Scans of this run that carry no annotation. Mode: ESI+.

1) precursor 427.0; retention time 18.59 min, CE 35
278.2,14; 380.7,4; 383.0,4; 394.9,3; 408.3,4; 409.0,6; 410.9,100; 411.9,18; 412.9,3

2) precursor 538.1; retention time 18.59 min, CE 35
281.2,27; 283.0,14; 435.5,16; 446.0,17; 470.0,30; 491.8,42; 505.3,23; 519.7,100; 520.6,52; 522.6,14

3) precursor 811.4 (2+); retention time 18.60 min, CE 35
666.1,12; 680.1,43; 681.0,10; 722.6,12; 736.6,100; 737.5,21; 788.1,17; 801.7,7; 1164.5,15; 1165.5,9

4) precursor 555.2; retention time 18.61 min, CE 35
355.4,13; 371.0,68; 372.0,100; 508.8,12; 519.9,17; 531.8,15; 535.3,22; 536.2,15; 537.2,27; 548.5,21

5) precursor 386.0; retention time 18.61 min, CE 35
338.0,11; 339.0,13; 350.0,68; 351.9,4; 353.0,72; 355.0,43; 367.8,51; 370.0,13; 370.9,100; 385.7,5

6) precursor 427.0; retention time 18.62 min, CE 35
278.1,13; 338.4,4; 382.9,5; 385.8,5; 396.1,4; 409.0,5; 410.9,100; 412.0,29; 415.3,4; 427.2,4

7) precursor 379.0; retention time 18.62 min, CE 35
310.0,33; 311.0,100

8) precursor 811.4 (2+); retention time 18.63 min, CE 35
666.5,8; 680.1,52; 681.0,10; 722.6,12; 736.6,100; 737.5,20; 788.1,20; 793.2,8; 1164.5,18; 1165.6,10

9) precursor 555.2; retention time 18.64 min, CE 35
355.0,17; 370.9,61; 371.9,100; 513.7,13; 519.8,48; 536.5,44; 537.5,31; 538.4,23; 539.9,30; 542.6,31

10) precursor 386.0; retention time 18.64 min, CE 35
337.9,12; 339.0,14; 350.0,70; 353.1,68; 355.0,43; 367.7,58; 369.9,9; 370.9,100; 372.6,5; 385.7,4

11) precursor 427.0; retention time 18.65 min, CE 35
278.1,11; 366.9,4; 382.2,4; 383.0,5; 383.6,4; 394.9,5; 409.1,4; 410.0,10; 411.0,100; 411.9,16

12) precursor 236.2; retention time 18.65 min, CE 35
86.1,34; 87.1,16; 151.1,8; 166.1,100; 221.2,4

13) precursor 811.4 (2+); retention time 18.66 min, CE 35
679.9,26; 680.6,27; 722.6,13; 736.6,100; 737.6,19; 787.9,9; 788.6,12; 1065.5,8; 1164.5,16; 1165.5,10

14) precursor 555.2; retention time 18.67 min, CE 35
356.0,32; 371.0,72; 372.0,100; 467.4,21; 508.9,35; 519.8,31; 526.4,24; 536.2,22; 537.3,40; 543.5,23

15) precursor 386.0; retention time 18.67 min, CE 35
337.9,11; 339.0,12; 350.0,72; 353.0,79; 354.9,49; 367.2,14; 367.8,43; 370.2,16; 371.0,100; 385.6,6

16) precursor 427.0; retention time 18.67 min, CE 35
278.2,18; 367.5,4; 381.0,6; 383.0,12; 395.1,6; 396.0,7; 409.1,9; 410.3,16; 411.0,100; 412.0,23

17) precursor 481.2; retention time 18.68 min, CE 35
434.9,4; 439.9,100; 445.9,4; 456.8,4; 462.7,4; 463.4,13; 465.9,4; 466.9,4

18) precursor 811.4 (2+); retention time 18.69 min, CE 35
666.1,23; 679.8,45; 680.5,45; 722.7,18; 736.3,85; 737.1,100; 787.9,14; 788.7,20; 1164.5,26; 1165.5,14

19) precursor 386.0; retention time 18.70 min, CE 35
337.9,10; 339.0,12; 350.0,65; 352.9,75; 354.8,43; 356.8,4; 367.3,13; 368.0,42; 370.1,16; 371.0,100

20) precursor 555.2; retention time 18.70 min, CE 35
356.2,34; 371.0,57; 372.0,100; 427.9,15; 492.3,14; 508.6,29; 519.8,25; 537.3,24; 539.7,39; 548.6,14

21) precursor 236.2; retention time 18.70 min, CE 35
86.1,33; 87.1,18; 151.0,8; 166.1,100

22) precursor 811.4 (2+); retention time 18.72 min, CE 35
666.1,11; 680.1,47; 681.0,8; 722.6,11; 736.6,100; 737.6,14; 788.1,21; 801.8,7; 1164.6,15; 1165.6,10

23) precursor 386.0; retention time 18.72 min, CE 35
338.0,13; 338.9,12; 350.0,68; 351.9,4; 353.1,76; 354.9,49; 367.3,15; 367.9,45; 370.1,13; 371.0,100

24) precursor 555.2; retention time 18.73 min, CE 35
355.0,17; 356.1,25; 371.1,61; 372.0,100; 466.9,19; 511.4,18; 520.0,17; 531.4,24; 537.0,26; 537.9,27

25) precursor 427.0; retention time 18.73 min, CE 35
278.0,11; 381.2,3; 382.8,9; 383.9,4; 395.3,8; 408.5,4; 409.5,7; 411.0,100; 412.0,15

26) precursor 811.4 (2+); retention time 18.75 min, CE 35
666.1,18; 679.8,37; 680.5,48; 722.5,20; 736.3,88; 737.0,100; 788.1,27; 793.2,10; 1164.5,26; 1165.6,17

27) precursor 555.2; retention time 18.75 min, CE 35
370.9,39; 372.0,100; 457.8,14; 508.6,21; 513.8,13; 528.7,16; 533.2,15; 536.2,15; 537.1,23; 540.1,16

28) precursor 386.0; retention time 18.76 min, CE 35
338.0,11; 339.1,14; 350.0,74; 353.1,77; 354.9,48; 367.2,10; 367.9,49; 370.0,12; 370.9,100; 385.7,5

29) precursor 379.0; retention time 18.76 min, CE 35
310.0,35; 311.0,100

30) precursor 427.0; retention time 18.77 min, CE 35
278.1,18; 380.1,4; 381.0,4; 383.0,4; 385.8,5; 395.0,4; 409.2,4; 411.0,100; 412.0,24; 426.8,4

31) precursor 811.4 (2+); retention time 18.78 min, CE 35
666.6,14; 680.1,77; 722.7,18; 736.3,93; 737.0,100; 788.1,32; 793.2,14; 1065.5,13; 1164.5,27; 1165.5,16

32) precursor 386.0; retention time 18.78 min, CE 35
338.1,9; 338.9,12; 350.0,69; 352.0,6; 353.0,67; 355.0,46; 367.7,59; 370.0,13; 370.9,100; 385.7,4

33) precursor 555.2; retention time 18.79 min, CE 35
356.1,19; 370.9,42; 372.0,100; 458.0,17; 508.9,19; 537.0,23; 539.6,35; 542.4,24; 543.2,18; 548.7,18

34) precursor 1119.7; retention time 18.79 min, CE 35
887.9,100; 1089.6,8; 1099.8,31

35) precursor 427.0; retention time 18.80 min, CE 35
278.1,15; 279.1,3; 381.1,5; 383.0,5; 383.8,4; 385.3,5; 395.2,3; 409.1,4; 411.0,100; 412.1,17

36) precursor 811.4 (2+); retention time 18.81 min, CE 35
666.0,18; 680.1,73; 681.0,12; 722.7,17; 736.4,100; 737.0,78; 787.8,15; 788.6,17; 1164.6,25; 1165.6,15

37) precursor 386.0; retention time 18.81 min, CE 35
338.0,11; 339.0,10; 350.1,63; 352.9,63; 354.9,36; 367.3,13; 367.9,38; 370.9,100; 372.5,4; 385.7,5

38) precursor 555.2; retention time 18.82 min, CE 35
356.1,20; 371.0,49; 372.0,100; 508.8,19; 519.9,20; 532.9,20; 536.2,24; 537.1,33; 540.9,21; 542.9,23

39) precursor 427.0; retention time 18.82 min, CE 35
278.0,16; 366.1,8; 381.1,4; 382.8,7; 395.0,8; 396.0,5; 409.7,14; 411.0,100; 412.0,14; 413.0,4

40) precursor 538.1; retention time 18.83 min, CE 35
282.9,25; 470.0,22; 491.7,37; 497.0,16; 505.1,36; 519.9,100; 521.0,41; 522.0,20; 522.8,25; 526.0,24

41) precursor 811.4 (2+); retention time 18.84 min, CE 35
666.1,13; 679.8,30; 680.5,31; 722.7,12; 736.6,100; 737.5,22; 788.1,18; 793.3,10; 1164.5,17; 1165.5,10

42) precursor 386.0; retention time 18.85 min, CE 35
337.9,11; 338.9,13; 350.0,71; 353.0,74; 355.0,45; 367.2,11; 367.9,51; 370.0,15; 370.9,100; 372.3,6

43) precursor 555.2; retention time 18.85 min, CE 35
356.0,16; 371.0,54; 372.0,100; 508.8,39; 519.6,37; 531.1,18; 536.8,59; 539.8,23; 540.9,18; 542.8,39

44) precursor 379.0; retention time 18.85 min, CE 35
310.0,37; 311.0,100

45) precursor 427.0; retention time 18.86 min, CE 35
278.1,15; 366.1,4; 380.2,3; 383.1,5; 383.9,3; 385.1,4; 395.0,6; 409.1,6; 410.9,100; 412.0,19

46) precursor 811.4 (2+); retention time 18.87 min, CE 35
665.8,8; 680.1,45; 681.0,10; 723.1,9; 736.6,100; 737.5,21; 788.2,20; 1065.5,7; 1164.6,15; 1165.5,11

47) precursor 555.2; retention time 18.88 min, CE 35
356.1,35; 370.8,63; 371.9,100; 509.0,22; 511.8,26; 519.9,23; 536.7,45; 537.6,20; 540.3,19; 542.8,22

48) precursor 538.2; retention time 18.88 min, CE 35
371.2,8; 469.4,9; 471.3,13; 489.0,7; 491.6,21; 496.8,13; 505.1,9; 520.0,100; 520.9,33; 523.8,11

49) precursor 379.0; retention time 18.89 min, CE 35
310.0,32; 311.0,100

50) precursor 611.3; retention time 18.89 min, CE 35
195.1,13; 366.2,12; 397.3,42; 398.3,100; 399.3,16; 437.2,13; 448.2,40; 449.2,100; 450.2,21; 578.2,32

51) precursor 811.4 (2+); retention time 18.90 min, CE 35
665.8,7; 680.1,50; 681.0,9; 722.7,13; 736.6,100; 737.5,18; 788.1,19; 1065.5,8; 1164.5,17; 1165.6,11

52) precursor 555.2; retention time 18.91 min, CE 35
355.0,13; 370.9,31; 372.1,100; 457.9,12; 519.6,14; 534.6,25; 537.1,20; 539.0,17; 542.6,23; 548.4,20

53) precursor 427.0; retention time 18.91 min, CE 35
278.2,6; 354.0,3; 380.9,6; 382.8,5; 395.0,5; 395.9,6; 408.5,7; 410.9,100; 412.1,18; 413.1,3

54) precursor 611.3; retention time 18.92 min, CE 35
195.1,13; 366.2,13; 397.2,42; 398.2,100; 399.2,16; 437.2,12; 448.2,40; 449.2,96; 450.2,17; 578.3,31

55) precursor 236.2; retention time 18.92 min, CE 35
86.1,32; 87.1,18; 151.2,8; 166.1,100; 221.1,4

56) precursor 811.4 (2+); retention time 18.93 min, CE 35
666.0,13; 680.1,46; 681.0,10; 722.7,13; 736.6,100; 737.6,15; 788.1,19; 793.2,7; 1164.5,17; 1165.6,11

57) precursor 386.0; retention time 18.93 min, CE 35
338.0,12; 339.0,13; 350.1,70; 352.9,75; 354.9,45; 355.6,4; 367.3,17; 367.9,47; 370.0,14; 371.0,100

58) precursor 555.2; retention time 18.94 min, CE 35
356.2,37; 371.0,51; 371.9,100; 467.3,35; 508.9,19; 519.9,22; 526.2,15; 536.5,19; 537.2,40; 548.4,20

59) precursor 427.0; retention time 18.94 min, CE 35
278.0,19; 366.1,4; 382.9,7; 394.9,7; 395.9,6; 408.3,5; 409.3,7; 410.1,5; 411.0,100; 412.0,16

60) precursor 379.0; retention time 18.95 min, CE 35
310.0,33; 311.0,100

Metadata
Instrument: LTQ-FT (Thermo Fisher Scientific)
Run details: blank injection
Study: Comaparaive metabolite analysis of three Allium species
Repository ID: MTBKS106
